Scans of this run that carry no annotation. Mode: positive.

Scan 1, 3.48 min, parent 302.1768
• 160.110 : 3
• 171.005 : 3
• 179.132 : 10
• 217.089 : 3
• 223.209 : 4
• 229.049 : 4
• 230.139 : 3
• 243.147 : 12
• 265.184 : 5
• 285.151 : 3
• 286.017 : 3
• 295.091 : 5
• 300.291 : 3
• 302.177 : 100

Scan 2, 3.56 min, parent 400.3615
• 113.963 : 4
• 167.113 : 5
• 276.132 : 11
• 313.098 : 5
• 319.130 : 4
• 331.036 : 4
• 337.991 : 4
• 343.666 : 4
• 353.013 : 5
• 356.995 : 5
• 361.250 : 4
• 366.998 : 4
• 375.190 : 4
• 400.359 : 100

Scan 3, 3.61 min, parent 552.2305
• 357.284 : 5
• 395.228 : 9
• 413.236 : 22
• 414.239 : 7
• 431.248 : 7
• 493.195 : 15
• 495.210 : 5
• 511.200 : 25
• 512.205 : 9
• 529.215 : 100
• 530.218 : 28
• 531.212 : 7
• 547.226 : 8
• 549.230 : 7

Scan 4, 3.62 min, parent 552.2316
• 357.284 : 6
• 395.229 : 9
• 413.236 : 20
• 414.240 : 5
• 431.247 : 6
• 493.191 : 13
• 494.192 : 8
• 511.202 : 22
• 512.204 : 9
• 529.214 : 100
• 530.218 : 23
• 531.216 : 5
• 547.224 : 17
• 548.237 : 5

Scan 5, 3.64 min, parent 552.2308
• 349.060 : 5
• 357.279 : 7
• 395.223 : 5
• 413.236 : 15
• 415.251 : 5
• 431.242 : 5
• 493.198 : 11
• 511.204 : 29
• 512.207 : 5
• 529.215 : 100
• 530.215 : 26
• 531.220 : 9
• 534.328 : 6
• 547.219 : 19

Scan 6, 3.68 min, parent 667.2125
• 167.073 : 2
• 303.169 : 3
• 335.087 : 3
• 337.105 : 55
• 338.111 : 9
• 339.111 : 2
• 353.101 : 100
• 354.102 : 17
• 355.109 : 3
• 434.214 : 2
• 495.746 : 2
• 512.119 : 2
• 630.307 : 2
• 653.017 : 3

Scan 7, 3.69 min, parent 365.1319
• 95.039 : 5
• 149.057 : 4
• 157.105 : 7
• 187.049 : 4
• 224.243 : 5
• 230.143 : 4
• 235.060 : 5
• 243.106 : 4
• 279.084 : 12
• 285.018 : 4
• 293.138 : 4
• 304.891 : 4
• 363.223 : 4
• 365.137 : 100

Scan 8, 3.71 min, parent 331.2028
• 107.074 : 12
• 109.060 : 11
• 143.055 : 12
• 149.057 : 100
• 150.126 : 11
• 165.059 : 42
• 165.129 : 9
• 190.825 : 12
• 259.215 : 10
• 271.167 : 15
• 271.201 : 11
• 272.182 : 12
• 279.709 : 13
• 331.205 : 89

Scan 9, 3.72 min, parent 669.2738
• 156.985 : 5
• 213.768 : 6
• 222.115 : 5
• 227.141 : 7
• 337.107 : 100
• 338.109 : 22
• 353.100 : 52
• 354.106 : 20
• 412.255 : 5
• 489.200 : 5
• 549.226 : 10
• 606.283 : 5
• 609.253 : 13
• 669.275 : 59

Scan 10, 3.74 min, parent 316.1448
• 105.032 : 6
• 136.047 : 3
• 149.030 : 6
• 149.058 : 100
• 150.058 : 11
• 164.111 : 3
• 180.101 : 30
• 206.033 : 3
• 221.058 : 3
• 233.040 : 3
• 240.056 : 4
• 275.159 : 4
• 303.168 : 11
• 304.187 : 4

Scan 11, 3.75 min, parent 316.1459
• 105.032 : 8
• 125.080 : 4
• 149.059 : 100
• 150.062 : 13
• 180.102 : 46
• 181.106 : 6
• 206.052 : 4
• 219.094 : 5
• 222.045 : 10
• 240.050 : 5
• 242.064 : 6
• 258.063 : 4
• 303.175 : 13
• 304.178 : 5

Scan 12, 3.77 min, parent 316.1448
• 124.076 : 9
• 149.059 : 100
• 157.090 : 3
• 166.084 : 8
• 180.102 : 68
• 181.102 : 5
• 200.033 : 3
• 203.010 : 10
• 204.031 : 4
• 222.042 : 8
• 240.052 : 5
• 258.061 : 4
• 303.171 : 28
• 304.177 : 7

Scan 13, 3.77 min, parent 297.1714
• 124.074 : 12
• 125.082 : 23
• 126.090 : 42
• 131.073 : 15
• 154.076 : 54
• 163.080 : 25
• 166.085 : 87
• 167.087 : 14
• 172.085 : 14
• 180.100 : 100
• 235.132 : 52
• 271.150 : 11
• 291.171 : 12
• 297.171 : 10

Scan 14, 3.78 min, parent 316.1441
• 91.048 : 3
• 149.059 : 100
• 150.058 : 7
• 176.104 : 3
• 180.099 : 37
• 181.104 : 10
• 218.079 : 3
• 240.060 : 7
• 264.164 : 4
• 275.115 : 3
• 282.960 : 3
• 297.907 : 3
• 303.169 : 14
• 316.148 : 6

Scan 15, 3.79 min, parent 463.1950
• 123.008 : 4
• 123.052 : 4
• 149.067 : 4
• 171.108 : 5
• 273.225 : 5
• 290.171 : 5
• 301.225 : 4
• 343.190 : 4
• 347.111 : 17
• 348.107 : 4
• 441.251 : 4
• 453.259 : 4
• 460.337 : 4
• 463.194 : 100

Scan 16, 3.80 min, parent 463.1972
• 181.067 : 7
• 227.181 : 6
• 293.198 : 8
• 347.112 : 13
• 363.299 : 7
• 366.141 : 7
• 376.698 : 8
• 383.276 : 8
• 419.021 : 6
• 429.448 : 7
• 445.271 : 7
• 447.344 : 7
• 460.261 : 11
• 463.197 : 100

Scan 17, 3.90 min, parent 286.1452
• 122.095 : 5
• 135.040 : 23
• 138.090 : 6
• 163.076 : 6
• 171.046 : 11
• 201.052 : 52
• 202.057 : 10
• 215.072 : 8
• 236.021 : 5
• 245.156 : 6
• 246.149 : 8
• 258.151 : 5
• 259.140 : 6
• 286.146 : 100

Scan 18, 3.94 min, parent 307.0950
• 145.103 : 7
• 179.142 : 8
• 200.141 : 8
• 215.060 : 6
• 236.153 : 7
• 262.180 : 7
• 263.072 : 8
• 270.048 : 7
• 271.173 : 7
• 278.263 : 8
• 282.111 : 9
• 289.235 : 12
• 305.165 : 10
• 307.096 : 100

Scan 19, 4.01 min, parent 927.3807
• 199.147 : 6
• 274.003 : 6
• 402.192 : 6
• 437.195 : 40
• 482.690 : 6
• 535.203 : 7
• 586.701 : 10
• 704.684 : 6
• 807.359 : 6
• 867.351 : 25
• 868.361 : 14
• 869.354 : 8
• 889.059 : 6
• 927.381 : 100

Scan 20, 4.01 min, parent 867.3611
• 136.919 : 12
• 322.218 : 9
• 386.122 : 10
• 405.052 : 9
• 426.147 : 9
• 437.198 : 16
• 454.182 : 18
• 641.016 : 12
• 689.308 : 9
• 719.579 : 12
• 731.393 : 10
• 749.316 : 9
• 807.355 : 10
• 867.362 : 100

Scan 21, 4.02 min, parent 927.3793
• 298.682 : 6
• 305.192 : 4
• 307.198 : 4
• 346.197 : 4
• 365.211 : 5
• 425.216 : 4
• 437.196 : 10
• 627.278 : 4
• 807.331 : 7
• 867.359 : 25
• 868.365 : 8
• 869.374 : 6
• 883.145 : 5
• 927.382 : 100

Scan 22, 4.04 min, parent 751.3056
• 180.099 : 12
• 247.311 : 8
• 285.097 : 8
• 303.199 : 9
• 437.195 : 100
• 437.250 : 8
• 438.194 : 32
• 471.220 : 9
• 539.274 : 8
• 553.257 : 8
• 660.937 : 8
• 670.967 : 9
• 692.008 : 12
• 719.369 : 8

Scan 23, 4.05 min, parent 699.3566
• 154.932 : 11
• 337.106 : 27
• 345.135 : 9
• 381.130 : 28
• 382.131 : 28
• 389.184 : 8
• 414.120 : 8
• 446.193 : 12
• 524.493 : 9
• 641.341 : 8
• 678.357 : 9
• 697.414 : 8
• 697.464 : 9
• 699.360 : 100

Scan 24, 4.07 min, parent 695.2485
• 203.151 : 5
• 210.124 : 5
• 256.134 : 6
• 299.241 : 5
• 337.104 : 15
• 375.894 : 5
• 381.131 : 100
• 381.173 : 9
• 382.133 : 26
• 382.197 : 5
• 445.065 : 6
• 581.801 : 5
• 615.638 : 5
• 693.377 : 8

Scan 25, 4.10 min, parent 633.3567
• 149.130 : 5
• 175.039 : 4
• 239.131 : 3
• 261.063 : 4
• 321.112 : 5
• 330.874 : 3
• 337.110 : 11
• 391.160 : 4
• 459.544 : 4
• 477.550 : 4
• 496.394 : 3
• 551.663 : 3
• 631.383 : 4
• 633.357 : 100

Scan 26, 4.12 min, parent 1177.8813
• 339.269 : 5
• 357.280 : 100
• 358.283 : 24
• 359.285 : 3
• 375.291 : 25
• 376.293 : 6
• 393.300 : 3
• 767.582 : 6
• 768.586 : 3
• 785.592 : 83
• 786.595 : 43
• 787.598 : 11
• 788.602 : 2

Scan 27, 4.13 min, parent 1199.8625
• 415.283 : 100
• 416.287 : 23
• 417.290 : 4
• 433.293 : 10
• 434.296 : 2
• 608.418 : 3
• 807.575 : 77
• 808.578 : 41
• 809.580 : 10
• 810.583 : 3

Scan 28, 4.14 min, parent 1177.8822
• 339.270 : 5
• 357.280 : 100
• 358.284 : 24
• 359.286 : 4
• 375.290 : 25
• 376.295 : 7
• 393.300 : 3
• 767.581 : 6
• 768.586 : 2
• 785.592 : 88
• 786.595 : 46
• 787.600 : 13

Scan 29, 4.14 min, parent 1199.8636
• 413.265 : 3
• 415.283 : 81
• 416.287 : 19
• 417.288 : 4
• 433.293 : 8
• 608.422 : 2
• 807.573 : 100
• 808.576 : 49
• 809.580 : 12
• 810.583 : 2

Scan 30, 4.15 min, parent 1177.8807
• 339.268 : 4
• 357.280 : 100
• 358.284 : 23
• 359.283 : 3
• 375.290 : 23
• 376.293 : 4
• 393.297 : 3
• 767.584 : 5
• 768.584 : 4
• 783.578 : 6
• 785.592 : 94
• 786.595 : 48
• 787.600 : 14
• 788.601 : 3

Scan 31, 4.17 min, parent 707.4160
• 149.059 : 100
• 150.062 : 13
• 281.246 : 3
• 315.124 : 15
• 316.129 : 3
• 334.096 : 3
• 357.280 : 3

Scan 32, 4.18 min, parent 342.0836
• 105.031 : 100
• 106.034 : 9
• 149.059 : 94
• 150.061 : 9
• 163.075 : 10
• 212.986 : 6
• 238.999 : 21
• 265.018 : 23
• 281.032 : 9
• 283.028 : 97
• 284.031 : 11
• 285.029 : 9
• 340.116 : 9
• 342.085 : 17

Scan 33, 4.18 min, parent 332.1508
• 105.030 : 8
• 149.059 : 100
• 150.062 : 9

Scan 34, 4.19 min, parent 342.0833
• 105.031 : 81
• 149.058 : 100
• 150.062 : 10
• 163.078 : 15
• 212.988 : 10
• 238.999 : 10
• 265.019 : 14
• 267.019 : 8
• 282.032 : 7
• 283.028 : 87
• 284.030 : 15
• 285.026 : 18
• 340.118 : 10
• 342.083 : 20

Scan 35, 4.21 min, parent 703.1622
• 131.005 : 6
• 149.062 : 9
• 389.044 : 31
• 389.086 : 16
• 389.203 : 8
• 391.044 : 9
• 407.056 : 100
• 408.060 : 32
• 409.053 : 30
• 410.084 : 6
• 525.218 : 7
• 701.358 : 9
• 701.382 : 7
• 703.158 : 14

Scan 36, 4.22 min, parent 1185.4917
• 173.128 : 9
• 205.101 : 9
• 211.153 : 8
• 275.016 : 12
• 305.212 : 9
• 338.109 : 11
• 456.246 : 8
• 628.370 : 12
• 820.602 : 14
• 862.736 : 9
• 1005.426 : 11
• 1126.465 : 11
• 1181.442 : 14
• 1185.481 : 100

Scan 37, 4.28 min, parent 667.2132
• 197.133 : 2
• 210.114 : 2
• 309.171 : 4
• 337.105 : 100
• 338.108 : 17
• 351.059 : 2
• 353.100 : 10
• 355.221 : 3
• 411.169 : 3
• 511.170 : 5
• 523.336 : 3
• 580.267 : 2
• 664.478 : 3
• 665.423 : 2

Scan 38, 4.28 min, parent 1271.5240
• 213.109 : 4
• 228.149 : 5
• 245.147 : 4
• 631.062 : 5
• 833.509 : 5
• 977.404 : 4
• 1032.457 : 5
• 1080.634 : 6
• 1091.468 : 5
• 1113.867 : 4
• 1211.500 : 7
• 1212.513 : 8
• 1221.482 : 5
• 1271.518 : 100

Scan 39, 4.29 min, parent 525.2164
• 183.103 : 32
• 187.149 : 29
• 227.131 : 25
• 231.185 : 25
• 245.051 : 100
• 283.170 : 26
• 350.090 : 27
• 396.329 : 41
• 471.361 : 27
• 483.704 : 26
• 505.346 : 25
• 523.208 : 34
• 523.296 : 35
• 523.323 : 27

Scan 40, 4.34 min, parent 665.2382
• 227.117 : 5
• 321.248 : 5
• 337.062 : 5
• 337.107 : 71
• 338.108 : 17
• 351.119 : 100
• 352.123 : 31
• 353.128 : 10
• 418.677 : 7
• 485.179 : 5
• 627.401 : 4
• 627.559 : 5
• 663.349 : 9
• 663.481 : 5

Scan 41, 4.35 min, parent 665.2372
• 190.121 : 2
• 303.169 : 2
• 337.107 : 99
• 338.108 : 22
• 351.069 : 3
• 351.121 : 100
• 352.125 : 18
• 353.142 : 5
• 378.164 : 2
• 385.110 : 2
• 464.373 : 2
• 539.218 : 3
• 662.787 : 2

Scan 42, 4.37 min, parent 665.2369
• 337.105 : 87
• 338.113 : 18
• 339.110 : 3
• 351.121 : 100
• 351.285 : 5
• 352.090 : 4
• 352.125 : 26
• 353.134 : 4
• 379.178 : 4
• 571.217 : 3
• 584.305 : 5
• 594.764 : 4
• 627.217 : 4
• 663.402 : 7

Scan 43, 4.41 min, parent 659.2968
• 169.097 : 10
• 300.176 : 12
• 337.106 : 17
• 343.223 : 12
• 345.176 : 100
• 345.231 : 10
• 346.188 : 20
• 347.162 : 10
• 355.164 : 9
• 377.311 : 11
• 411.232 : 12
• 584.980 : 9
• 638.080 : 10
• 657.335 : 13

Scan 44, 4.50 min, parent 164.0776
• 105.030 : 100
• 106.034 : 42
• 124.081 : 10
• 160.031 : 8
• 164.079 : 56

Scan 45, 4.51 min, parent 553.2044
• 149.058 : 7
• 188.102 : 5
• 203.130 : 3
• 333.090 : 8
• 334.100 : 4
• 341.107 : 4
• 523.041 : 5
• 550.304 : 4
• 550.632 : 4
• 550.826 : 4
• 551.312 : 13
• 551.567 : 10
• 551.640 : 6
• 553.207 : 100

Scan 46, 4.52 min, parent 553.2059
• 89.056 : 2
• 149.054 : 4
• 333.095 : 5
• 334.840 : 2
• 365.138 : 2
• 377.267 : 2
• 535.302 : 2
• 549.818 : 3
• 550.326 : 2
• 550.628 : 2
• 551.326 : 10
• 551.570 : 4
• 551.665 : 10
• 553.204 : 100

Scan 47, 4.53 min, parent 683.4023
• 133.083 : 13
• 144.075 : 15
• 177.123 : 6
• 311.206 : 7
• 337.101 : 20
• 338.115 : 16
• 365.137 : 35
• 366.137 : 29
• 367.146 : 9
• 396.221 : 6
• 680.464 : 11
• 681.386 : 10
• 681.722 : 15
• 683.402 : 100

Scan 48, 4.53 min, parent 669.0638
• 133.086 : 15
• 166.084 : 8
• 188.102 : 9
• 240.133 : 7
• 292.168 : 8
• 333.226 : 7
• 337.130 : 6
• 365.147 : 7
• 495.240 : 7
• 591.810 : 8
• 662.746 : 7
• 667.076 : 12
• 667.398 : 23
• 669.060 : 100

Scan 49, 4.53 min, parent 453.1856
• 121.064 : 7
• 226.076 : 6
• 259.209 : 9
• 261.159 : 6
• 267.048 : 9
• 275.061 : 8
• 305.124 : 6
• 330.266 : 7
• 337.096 : 6
• 415.036 : 7
• 451.165 : 7
• 451.261 : 7
• 451.305 : 6
• 453.187 : 100

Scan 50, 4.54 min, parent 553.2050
• 133.087 : 3
• 149.052 : 2
• 168.111 : 2
• 177.110 : 2
• 247.209 : 2
• 333.086 : 3
• 431.173 : 7
• 550.326 : 2
• 550.815 : 3
• 551.319 : 17
• 551.396 : 2
• 551.573 : 2
• 551.656 : 12
• 553.205 : 100

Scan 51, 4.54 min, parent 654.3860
• 89.057 : 6
• 133.082 : 10
• 144.076 : 6
• 166.089 : 6
• 177.108 : 5
• 199.122 : 5
• 232.127 : 4
• 291.234 : 5
• 337.103 : 8
• 646.739 : 6
• 652.045 : 16
• 652.399 : 16
• 652.718 : 15
• 654.382 : 100

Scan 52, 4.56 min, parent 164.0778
• 105.031 : 100
• 106.034 : 11
• 164.078 : 26

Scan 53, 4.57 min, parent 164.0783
• 105.031 : 100
• 106.035 : 14
• 164.078 : 34

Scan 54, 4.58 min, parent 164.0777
• 105.031 : 100
• 106.034 : 13
• 164.078 : 32

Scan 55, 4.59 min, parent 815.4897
• 89.056 : 4
• 131.068 : 1
• 133.084 : 4
• 166.088 : 2
• 175.094 : 1
• 177.112 : 4
• 199.123 : 1
• 221.137 : 1
• 265.166 : 1
• 291.233 : 3
• 812.473 : 6
• 813.008 : 12
• 813.502 : 7
• 815.487 : 100

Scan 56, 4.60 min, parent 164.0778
• 105.031 : 100
• 106.034 : 10
• 164.079 : 35

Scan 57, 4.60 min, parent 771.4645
• 89.057 : 3
• 133.084 : 6
• 177.113 : 6
• 221.141 : 3
• 265.167 : 2
• 291.233 : 2
• 365.139 : 2
• 427.108 : 5
• 433.049 : 3
• 760.465 : 2
• 768.451 : 4
• 768.974 : 13
• 769.483 : 15
• 771.460 : 100

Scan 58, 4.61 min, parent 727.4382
• 89.056 : 3
• 133.085 : 6
• 177.111 : 4
• 199.126 : 2
• 221.140 : 3
• 247.205 : 2
• 265.166 : 2
• 291.233 : 2
• 716.447 : 2
• 716.950 : 2
• 724.422 : 3
• 724.957 : 16
• 725.458 : 11
• 727.434 : 100

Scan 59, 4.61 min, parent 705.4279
• 365.137 : 100
• 366.141 : 19
• 705.421 : 14

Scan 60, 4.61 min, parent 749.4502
• 89.057 : 3
• 133.083 : 4
• 166.091 : 1
• 177.111 : 2
• 188.101 : 2
• 199.125 : 2
• 221.138 : 2
• 247.210 : 3
• 291.237 : 2
• 707.295 : 2
• 746.436 : 3
• 746.968 : 15
• 747.469 : 11
• 749.447 : 100

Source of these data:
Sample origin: Homo sapiens
Mass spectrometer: maXis
Run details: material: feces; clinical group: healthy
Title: DrugMetabolism
